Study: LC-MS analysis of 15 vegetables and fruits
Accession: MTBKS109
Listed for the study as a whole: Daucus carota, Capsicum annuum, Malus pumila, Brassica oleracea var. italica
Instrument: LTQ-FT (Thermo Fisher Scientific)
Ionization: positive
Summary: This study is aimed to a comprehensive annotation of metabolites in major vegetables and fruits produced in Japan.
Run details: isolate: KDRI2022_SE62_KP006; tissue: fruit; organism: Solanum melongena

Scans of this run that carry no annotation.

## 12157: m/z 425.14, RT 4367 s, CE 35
{"mass_to_charge": [213.24, 237.17, 273.13, 291.19, 304.46, 305.41, 309.26, 319.31, 342.40, 351.23, 378.96, 389.21, 393.50, 394.41, 396.31, 406.27, 407.29, 410.43],
 "rel_int": [82, 68, 82, 284, 499, 103, 122, 73, 113, 142, 119, 77, 87, 136, 73, 483, 999, 72]}

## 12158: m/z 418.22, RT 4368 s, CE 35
{"mass_to_charge": [267.02, 281.07, 369.17, 387.07],
 "rel_int": [48, 79, 51, 999]}

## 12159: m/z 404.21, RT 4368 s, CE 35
{"mass_to_charge": [369.37, 387.25, 388.05, 396.72],
 "rel_int": [44, 205, 999, 32]}

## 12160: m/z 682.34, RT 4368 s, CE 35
{"mass_to_charge": [327.15, 354.20, 425.22, 455.03, 473.29, 510.44, 533.41, 557.42, 586.05, 587.56, 600.51, 636.24, 647.15, 650.04, 655.49, 663.31, 664.51, 665.16],
 "rel_int": [233, 188, 259, 493, 999, 216, 215, 200, 392, 407, 167, 186, 291, 151, 275, 362, 859, 210]}

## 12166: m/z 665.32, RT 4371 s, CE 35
{"mass_to_charge": [275.06, 292.34, 293.18, 419.31, 437.31, 455.14, 473.14, 586.64, 587.49, 628.11, 628.78, 629.49, 646.31, 647.35],
 "rel_int": [35, 46, 142, 35, 116, 999, 435, 261, 104, 33, 44, 32, 385, 321]}

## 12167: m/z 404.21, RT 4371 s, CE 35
{"mass_to_charge": [387.06],
 "rel_int": [999]}

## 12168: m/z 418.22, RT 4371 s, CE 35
{"mass_to_charge": [266.96, 281.04, 369.15, 387.12],
 "rel_int": [34, 74, 67, 999]}

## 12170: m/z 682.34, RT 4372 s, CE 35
{"mass_to_charge": [275.63, 293.12, 313.45, 414.05, 437.36, 455.11, 472.92, 476.32, 507.20, 577.12, 586.34, 611.09, 623.10, 628.53, 636.94, 647.04, 663.43, 664.67],
 "rel_int": [107, 168, 113, 107, 130, 170, 106, 100, 140, 139, 319, 97, 101, 128, 152, 167, 765, 999]}

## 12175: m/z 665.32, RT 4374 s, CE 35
{"mass_to_charge": [275.18, 292.71, 293.33, 301.11, 311.25, 321.79, 419.18, 437.22, 455.14, 473.19, 569.43, 585.93, 586.61, 587.57, 629.18, 646.35, 647.36],
 "rel_int": [44, 32, 63, 31, 42, 32, 37, 78, 999, 543, 34, 77, 179, 53, 98, 424, 231]}

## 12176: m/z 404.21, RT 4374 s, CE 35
{"mass_to_charge": [341.22, 355.21, 369.16, 386.49, 387.18],
 "rel_int": [73, 39, 39, 342, 999]}

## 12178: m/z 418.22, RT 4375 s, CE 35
{"mass_to_charge": [281.06, 369.14, 387.08],
 "rel_int": [80, 57, 999]}

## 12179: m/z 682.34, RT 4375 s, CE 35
{"mass_to_charge": [293.23, 309.12, 314.44, 428.88, 436.90, 473.25, 478.41, 496.04, 509.75, 520.47, 601.08, 605.49, 620.71, 622.45, 645.18, 646.89, 663.30, 664.65],
 "rel_int": [73, 76, 107, 86, 72, 355, 87, 82, 208, 76, 196, 121, 72, 81, 140, 299, 325, 999]}

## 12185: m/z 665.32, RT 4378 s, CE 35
{"mass_to_charge": [275.29, 277.18, 293.13, 326.34, 437.05, 455.19, 472.64, 473.25, 503.50, 552.19, 567.85, 569.69, 586.45, 608.38, 629.25, 645.83, 646.51, 647.35],
 "rel_int": [36, 34, 137, 34, 154, 999, 149, 369, 37, 34, 38, 55, 203, 39, 184, 40, 396, 310]}

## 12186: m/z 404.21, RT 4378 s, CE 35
{"mass_to_charge": [337.45, 341.10, 355.22, 386.57, 387.21],
 "rel_int": [39, 83, 223, 505, 999]}

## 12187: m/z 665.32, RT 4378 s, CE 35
{"mass_to_charge": [370.24, 377.27, 435.33, 455.41, 456.16, 473.60, 474.29, 493.33, 510.50, 525.29, 570.18, 587.52, 617.57, 618.53, 629.79, 647.38, 648.41, 665.18],
 "rel_int": [124, 173, 161, 336, 546, 314, 178, 148, 278, 232, 198, 225, 132, 256, 218, 999, 750, 303]}

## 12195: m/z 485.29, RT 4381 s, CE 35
{"mass_to_charge": [219.43, 222.01, 243.24, 339.26, 359.53, 367.39, 387.43, 391.32, 393.47, 398.24, 415.88, 427.15, 429.37, 441.70, 444.06, 466.51, 467.59, 468.46],
 "rel_int": [116, 96, 96, 86, 165, 129, 240, 121, 188, 115, 429, 284, 96, 159, 168, 85, 999, 98]}

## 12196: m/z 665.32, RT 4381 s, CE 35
{"mass_to_charge": [216.04, 370.32, 455.28, 456.37, 457.95, 473.81, 480.04, 545.44, 579.27, 588.57, 602.93, 618.81, 619.44, 630.80, 647.38, 648.27, 649.40, 656.54],
 "rel_int": [341, 151, 394, 272, 149, 600, 242, 188, 214, 179, 219, 155, 177, 304, 838, 999, 248, 149]}

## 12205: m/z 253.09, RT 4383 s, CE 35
{"mass_to_charge": [128.87, 129.94, 150.89, 151.91, 152.99, 167.81, 170.07, 180.08, 182.92, 205.99, 213.15, 218.12, 226.06, 235.97, 238.43, 239.09, 240.07, 253.03],
 "rel_int": [72, 104, 999, 844, 113, 101, 56, 43, 48, 55, 39, 92, 136, 172, 67, 228, 38, 145]}

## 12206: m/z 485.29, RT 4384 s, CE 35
{"mass_to_charge": [209.19, 232.54, 252.38, 258.74, 267.14, 293.36, 304.21, 319.02, 341.30, 353.32, 373.44, 404.22, 410.32, 450.24, 453.37, 457.12, 467.31, 468.44],
 "rel_int": [317, 353, 362, 336, 479, 569, 335, 664, 286, 550, 270, 286, 301, 331, 373, 491, 999, 358]}

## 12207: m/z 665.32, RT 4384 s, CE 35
{"mass_to_charge": [293.21, 399.49, 436.95, 438.07, 439.30, 455.01, 456.24, 503.92, 588.68, 611.54, 612.85, 627.13, 630.01, 631.32, 647.80, 648.48, 649.31, 652.31],
 "rel_int": [270, 145, 221, 127, 262, 149, 545, 340, 230, 141, 223, 139, 346, 262, 999, 765, 156, 172]}

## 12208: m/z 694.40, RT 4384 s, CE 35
{"mass_to_charge": [243.18, 261.17, 335.22, 349.23, 351.15, 353.22, 368.32, 383.43, 386.30, 405.13, 497.25, 502.06, 514.75, 639.73, 659.30, 675.28, 676.18, 676.91],
 "rel_int": [82, 120, 192, 50, 46, 999, 36, 53, 36, 37, 227, 43, 334, 40, 152, 213, 125, 175]}

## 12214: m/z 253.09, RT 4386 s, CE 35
{"mass_to_charge": [102.95, 128.82, 130.00, 151.02, 151.89, 152.95, 167.05, 183.11, 186.08, 198.16, 206.12, 210.97, 225.96, 235.88, 239.06, 240.09, 253.05],
 "rel_int": [57, 53, 108, 999, 950, 98, 43, 58, 49, 55, 30, 44, 258, 51, 383, 42, 291]}

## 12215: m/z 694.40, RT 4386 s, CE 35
{"mass_to_charge": [243.26, 245.12, 261.21, 335.20, 351.24, 353.18, 399.24, 497.28, 514.22, 514.95, 647.51, 659.12, 675.28, 676.52],
 "rel_int": [114, 31, 188, 129, 32, 999, 36, 236, 145, 211, 32, 171, 99, 413]}

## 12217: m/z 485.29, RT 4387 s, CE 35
{"mass_to_charge": [167.08, 179.11, 243.09, 254.02, 256.02, 276.37, 293.04, 297.22, 299.17, 369.08, 371.25, 384.70, 425.18, 427.06, 436.51, 441.13, 467.14, 468.17],
 "rel_int": [102, 184, 68, 195, 105, 94, 90, 129, 124, 213, 87, 120, 143, 233, 119, 182, 999, 242]}

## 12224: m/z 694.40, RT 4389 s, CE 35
{"mass_to_charge": [243.19, 261.13, 335.29, 353.22, 479.12, 497.26, 514.16, 515.02, 659.12, 676.22, 676.92],
 "rel_int": [77, 210, 243, 999, 49, 164, 76, 297, 123, 171, 178]}

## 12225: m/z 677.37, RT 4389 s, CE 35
{"mass_to_charge": [341.23, 357.20, 368.46, 371.46, 425.07, 426.90, 484.36, 490.59, 496.65, 497.34, 506.43, 514.38, 515.42, 523.31, 587.13, 613.59, 641.26, 659.31],
 "rel_int": [140, 238, 302, 246, 260, 176, 176, 157, 177, 162, 142, 517, 220, 345, 152, 130, 150, 999]}

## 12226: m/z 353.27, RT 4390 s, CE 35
{"mass_to_charge": [135.01, 149.05, 163.09, 173.07, 177.06, 187.12, 243.21, 261.16, 263.23, 279.22, 335.37],
 "rel_int": [34, 35, 64, 43, 33, 32, 366, 999, 76, 81, 218]}

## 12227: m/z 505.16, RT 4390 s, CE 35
{"mass_to_charge": [171.10, 253.21, 282.13, 299.12, 303.12, 313.38, 333.22, 389.16, 407.23, 418.15, 431.02, 459.38, 462.36, 477.12, 486.35, 487.27, 488.27, 499.52],
 "rel_int": [78, 181, 190, 120, 72, 161, 195, 94, 332, 76, 211, 247, 96, 97, 266, 999, 143, 107]}

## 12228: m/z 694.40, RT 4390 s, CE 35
{"mass_to_charge": [244.17, 261.45, 293.23, 335.34, 353.28, 354.30, 359.12, 400.58, 443.49, 486.15, 497.61, 498.28, 515.04, 515.90, 589.75, 660.39, 676.68, 677.67],
 "rel_int": [180, 110, 229, 245, 664, 999, 117, 220, 120, 158, 137, 99, 136, 551, 146, 292, 188, 716]}

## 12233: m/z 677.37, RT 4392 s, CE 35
{"mass_to_charge": [339.26, 365.11, 421.29, 461.15, 467.37, 497.55, 503.29, 505.11, 563.25, 581.37, 604.68, 615.38, 627.39, 658.65, 659.43, 660.12, 667.52, 677.53],
 "rel_int": [321, 464, 540, 425, 348, 899, 944, 697, 400, 397, 357, 338, 532, 999, 726, 366, 365, 386]}

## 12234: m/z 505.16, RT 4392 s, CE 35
{"mass_to_charge": [174.10, 231.30, 253.04, 302.49, 333.33, 361.35, 377.08, 392.03, 401.15, 407.33, 415.57, 421.24, 424.29, 461.28, 478.30, 486.82, 487.48, 504.78],
 "rel_int": [123, 190, 580, 118, 132, 156, 206, 122, 113, 599, 142, 152, 360, 190, 158, 310, 999, 127]}

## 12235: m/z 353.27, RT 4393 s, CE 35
{"mass_to_charge": [163.11, 173.06, 177.12, 187.09, 243.19, 261.19, 263.27, 279.19, 317.30, 335.20],
 "rel_int": [55, 41, 32, 36, 361, 999, 77, 81, 41, 252]}

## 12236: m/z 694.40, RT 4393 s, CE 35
{"mass_to_charge": [244.33, 261.00, 336.31, 347.45, 353.31, 354.19, 369.98, 498.28, 514.25, 515.49, 551.33, 597.01, 621.38, 637.01, 659.89, 676.31, 677.21, 677.98],
 "rel_int": [127, 135, 336, 139, 647, 999, 146, 231, 516, 554, 133, 187, 152, 153, 352, 454, 777, 320]}

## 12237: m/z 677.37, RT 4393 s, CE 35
{"mass_to_charge": [214.00, 242.85, 268.22, 340.12, 342.21, 396.07, 472.01, 481.27, 510.11, 524.23, 531.28, 543.18, 570.43, 588.26, 629.47, 633.86, 659.36, 660.44],
 "rel_int": [579, 673, 629, 457, 495, 721, 556, 789, 516, 925, 511, 380, 912, 708, 599, 516, 458, 999]}

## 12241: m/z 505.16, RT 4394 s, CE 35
{"mass_to_charge": [254.57, 263.01, 270.67, 289.52, 323.28, 325.16, 389.54, 407.11, 431.15, 438.41, 447.46, 450.52, 456.05, 464.13, 472.51, 486.92, 487.64, 504.79],
 "rel_int": [268, 309, 270, 312, 220, 667, 240, 319, 312, 262, 265, 322, 266, 502, 557, 870, 999, 260]}

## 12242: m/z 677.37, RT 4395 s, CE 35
{"mass_to_charge": [311.15, 324.19, 358.69, 408.10, 434.26, 459.53, 477.89, 498.52, 500.91, 506.29, 515.37, 551.69, 558.35, 588.97, 642.25, 650.51, 659.55, 660.37],
 "rel_int": [237, 271, 193, 404, 192, 171, 204, 306, 303, 478, 332, 328, 198, 353, 239, 342, 882, 999]}

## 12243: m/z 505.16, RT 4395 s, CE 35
{"mass_to_charge": [253.10, 254.09, 263.07, 292.19, 295.18, 333.79, 343.45, 358.16, 419.88, 424.77, 431.13, 432.34, 457.48, 460.21, 487.69, 488.43, 489.37, 498.05],
 "rel_int": [999, 982, 145, 81, 351, 78, 88, 238, 89, 102, 88, 102, 74, 145, 484, 369, 166, 110]}

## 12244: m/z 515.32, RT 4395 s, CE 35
{"mass_to_charge": [188.02, 230.17, 331.26, 353.11, 361.47, 371.32, 398.65, 399.39, 419.43, 423.11, 425.05, 436.95, 456.72, 461.34, 479.15, 497.17, 498.25, 515.31],
 "rel_int": [116, 154, 130, 842, 238, 260, 146, 142, 414, 206, 128, 291, 210, 205, 121, 999, 363, 168]}

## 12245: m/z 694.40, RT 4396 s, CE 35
{"mass_to_charge": [261.41, 293.11, 353.63, 354.38, 358.57, 443.55, 477.20, 498.32, 503.16, 513.72, 515.16, 516.03, 531.21, 538.63, 569.61, 660.17, 676.50, 677.61],
 "rel_int": [248, 110, 999, 729, 203, 112, 92, 107, 102, 103, 372, 175, 151, 98, 97, 448, 588, 275]}

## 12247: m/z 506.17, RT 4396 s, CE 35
{"mass_to_charge": [252.97, 254.11, 308.90, 312.95, 325.16, 326.62, 333.13, 407.58, 408.40, 410.29, 443.40, 471.03, 487.47, 488.42],
 "rel_int": [999, 666, 58, 39, 37, 32, 46, 39, 35, 51, 36, 39, 112, 46]}

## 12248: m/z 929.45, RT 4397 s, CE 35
{"mass_to_charge": [378.56, 485.23, 557.72, 562.17, 595.70, 651.55, 671.48, 682.53, 764.62, 767.12, 768.36, 769.46, 817.45, 849.59, 853.60, 884.24, 894.62, 910.98],
 "rel_int": [137, 311, 180, 269, 216, 189, 130, 320, 725, 662, 137, 205, 223, 297, 163, 198, 364, 999]}

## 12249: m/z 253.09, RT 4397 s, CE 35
{"mass_to_charge": [106.81, 128.87, 129.97, 130.88, 150.85, 151.99, 152.99, 166.91, 168.00, 168.92, 180.97, 185.18, 199.23, 227.10, 237.16, 239.40, 240.02, 241.11],
 "rel_int": [42, 80, 101, 77, 376, 634, 999, 92, 45, 79, 48, 64, 53, 237, 38, 76, 222, 38]}

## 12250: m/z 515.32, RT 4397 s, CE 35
{"mass_to_charge": [253.12, 305.44, 353.25, 358.49, 361.31, 371.22, 390.12, 393.14, 405.28, 419.40, 437.42, 443.39, 461.31, 466.29, 479.28, 480.30, 497.24, 498.26],
 "rel_int": [181, 158, 516, 446, 246, 359, 284, 151, 169, 466, 293, 268, 280, 210, 210, 208, 999, 486]}

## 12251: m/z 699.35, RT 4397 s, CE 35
{"mass_to_charge": [537.35, 538.36],
 "rel_int": [999, 145]}

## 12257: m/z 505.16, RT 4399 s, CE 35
{"mass_to_charge": [253.02, 254.13, 407.43, 487.27, 488.35],
 "rel_int": [999, 879, 30, 43, 70]}

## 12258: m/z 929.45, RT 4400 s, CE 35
{"mass_to_charge": [347.33, 349.20, 481.00, 499.06, 547.42, 583.97, 616.68, 676.44, 763.44, 773.25, 779.62, 781.78, 789.28, 790.92, 855.21, 885.29, 894.43, 911.55],
 "rel_int": [563, 418, 215, 323, 214, 666, 449, 269, 214, 999, 568, 282, 582, 405, 295, 795, 349, 442]}

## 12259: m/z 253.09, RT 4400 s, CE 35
{"mass_to_charge": [123.75, 129.04, 129.95, 130.86, 150.97, 151.86, 152.97, 154.00, 169.16, 180.91, 187.02, 197.09, 199.21, 226.02, 227.04, 237.19, 239.02, 240.14],
 "rel_int": [36, 66, 99, 68, 377, 807, 999, 108, 85, 41, 88, 50, 72, 51, 218, 43, 70, 227]}

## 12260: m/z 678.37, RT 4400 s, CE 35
{"mass_to_charge": [280.28, 341.92, 387.27, 425.99, 459.17, 499.37, 519.75, 521.28, 551.58, 570.36, 574.12, 581.38, 587.71, 618.19, 629.41, 642.38, 660.53, 668.76],
 "rel_int": [297, 442, 677, 438, 525, 296, 312, 343, 408, 402, 402, 480, 305, 440, 350, 411, 451, 999]}

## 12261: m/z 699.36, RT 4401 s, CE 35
{"mass_to_charge": [537.31, 538.41],
 "rel_int": [999, 172]}

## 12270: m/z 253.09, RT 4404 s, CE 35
{"mass_to_charge": [123.02, 128.92, 129.99, 131.02, 150.95, 151.97, 152.97, 153.99, 167.96, 168.99, 198.11, 198.89, 225.12, 227.08, 239.18, 240.16],
 "rel_int": [33, 69, 90, 42, 350, 697, 999, 63, 31, 45, 53, 70, 38, 115, 53, 186]}

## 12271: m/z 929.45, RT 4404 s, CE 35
{"mass_to_charge": [425.47, 460.20, 574.94, 596.22, 661.09, 681.13, 701.11, 717.31, 763.22, 767.19, 781.50, 841.47, 884.34, 885.00, 891.32, 910.41, 911.20, 920.00],
 "rel_int": [144, 156, 240, 242, 205, 314, 242, 565, 242, 339, 217, 607, 340, 352, 309, 433, 999, 496]}

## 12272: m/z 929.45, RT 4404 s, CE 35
{"mass_to_charge": [350.49, 483.11, 485.36, 541.46, 622.52, 629.48, 635.11, 697.36, 699.69, 723.63, 757.69, 767.31, 782.33, 852.24, 856.24, 886.77, 901.66, 912.50],
 "rel_int": [430, 280, 560, 295, 999, 715, 561, 430, 497, 278, 413, 386, 790, 430, 279, 430, 367, 941]}

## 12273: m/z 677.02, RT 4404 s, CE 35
{"mass_to_charge": [312.87, 337.67, 366.13, 423.20, 425.38, 480.22, 485.05, 486.43, 514.15, 550.72, 572.95, 600.30, 617.58, 633.65, 641.18, 658.32, 659.23, 667.50],
 "rel_int": [162, 228, 153, 370, 200, 277, 271, 155, 212, 155, 155, 205, 219, 225, 354, 999, 350, 461]}

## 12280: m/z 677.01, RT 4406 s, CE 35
{"mass_to_charge": [309.16, 356.58, 364.42, 367.31, 375.13, 413.44, 425.36, 473.03, 529.71, 550.97, 551.64, 555.14, 559.81, 560.53, 572.55, 595.28, 658.33, 659.66],
 "rel_int": [521, 269, 369, 260, 450, 279, 285, 285, 441, 482, 304, 521, 278, 376, 359, 874, 988, 999]}

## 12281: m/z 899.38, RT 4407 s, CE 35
{"mass_to_charge": [253.12, 352.90, 444.31, 499.66, 555.49, 568.38, 570.65, 590.72, 620.54, 646.91, 653.40, 669.41, 726.98, 743.30, 827.61, 854.52, 856.46, 881.03],
 "rel_int": [227, 241, 241, 272, 324, 245, 999, 341, 198, 259, 272, 318, 292, 583, 285, 465, 241, 227]}

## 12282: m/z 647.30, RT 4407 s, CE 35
{"mass_to_charge": [257.14, 275.25, 293.11, 337.19, 348.96, 393.78, 394.88, 413.29, 437.20, 449.34, 455.18, 467.21, 588.07, 601.04, 602.15, 611.30, 628.65, 629.26],
 "rel_int": [67, 539, 413, 301, 80, 120, 206, 139, 75, 83, 140, 682, 80, 395, 82, 207, 330, 999]}

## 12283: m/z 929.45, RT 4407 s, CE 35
{"mass_to_charge": [513.65, 535.40, 608.52, 619.66, 636.41, 650.56, 654.24, 670.37, 699.83, 731.70, 747.40, 749.40, 763.55, 782.81, 803.36, 883.46, 898.34, 912.16],
 "rel_int": [133, 476, 243, 143, 170, 248, 212, 115, 345, 187, 163, 205, 216, 162, 223, 478, 117, 999]}

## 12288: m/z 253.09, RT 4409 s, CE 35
{"mass_to_charge": [107.91, 129.15, 130.03, 150.96, 151.95, 152.99, 157.08, 165.98, 170.08, 180.03, 182.90, 186.01, 198.14, 225.32, 226.12, 238.92, 253.07],
 "rel_int": [39, 66, 172, 801, 999, 71, 37, 30, 64, 53, 58, 62, 34, 45, 101, 268, 207]}

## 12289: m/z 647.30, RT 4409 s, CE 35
{"mass_to_charge": [257.16, 275.19, 293.15, 337.14, 348.13, 394.09, 395.02, 413.43, 437.22, 449.29, 455.30, 467.19, 473.08, 588.09, 601.04, 611.22, 628.52, 629.22],
 "rel_int": [104, 635, 435, 471, 86, 81, 235, 82, 178, 136, 204, 447, 126, 111, 352, 266, 155, 999]}

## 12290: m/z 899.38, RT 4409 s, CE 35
{"mass_to_charge": [253.19, 341.45, 397.16, 477.45, 575.34, 588.28, 647.21, 697.43, 700.68, 701.46, 725.63, 734.73, 737.04, 812.35, 854.46, 863.70, 878.29, 881.49],
 "rel_int": [825, 626, 629, 432, 834, 548, 708, 425, 536, 454, 689, 602, 393, 415, 392, 886, 529, 999]}
